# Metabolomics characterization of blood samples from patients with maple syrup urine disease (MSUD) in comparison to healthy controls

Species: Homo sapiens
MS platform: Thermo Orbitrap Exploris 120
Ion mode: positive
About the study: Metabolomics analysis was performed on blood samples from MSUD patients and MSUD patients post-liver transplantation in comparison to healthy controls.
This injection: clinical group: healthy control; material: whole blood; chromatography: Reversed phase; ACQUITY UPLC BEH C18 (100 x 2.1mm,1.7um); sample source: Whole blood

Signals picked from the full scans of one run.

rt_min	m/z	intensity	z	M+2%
0.42	110.0089	1.3e7	1	13
0.42	90.5260	1.2e7	-	-
0.42	70.0125	9.6e6	-	-
0.42	88.0233	6.6e6	-	-
0.42	129.0202	5.9e6	1	4
0.42	156.0142	3.9e6	1	14
0.42	151.0352	3.3e6	1	14
0.42	241.9996	2.6e6	1	30
0.42	171.9917	2.2e6	-	-
0.42	81.5206	2.2e6	-	-
0.42	174.0247	2.0e6	1	14
0.42	105.0035	7.7e7	1	15
0.42	84.9599	5.7e7	1	-
0.42	102.9705	3.6e7	1	1
0.42	148.9758	2.8e7	1	1
0.42	130.9653	1.6e7	1	1
0.42	151.0088	1.5e7	1	14
0.42	143.9969	1.4e7	1	1
0.42	120.9810	1.1e7	-	-
0.42	123.0140	1.1e7	1	14
0.42	106.0043	1.0e7	1	1
0.42	166.9863	6.4e6	1	-
0.42	146.0299	5.8e6	1	-
0.42	200.9730	5.5e6	1	25
0.42	133.9991	3.1e6	1	-
0.42	114.9878	3.1e6	1	11
0.42	152.0095	1.9e6	1	-
0.43	86.9929	3.4e7	1	12
0.43	218.9836	2.8e7	1	29
0.43	216.9506	2.2e7	1	13
0.43	234.9611	1.7e7	1	16
0.43	232.9281	9.0e6	1	2
0.43	146.1652	9.0e6	-	-
0.43	250.9387	3.8e6	-	-
0.43	214.9175	3.1e6	1	-
0.43	147.1128	3.0e6	1	-
0.43	217.9513	2.6e6	1	-
0.43	346.9084	2.3e6	1	15
0.43	84.9598	5.8e7	1	-
0.44	122.9247	7.0e6	-	-
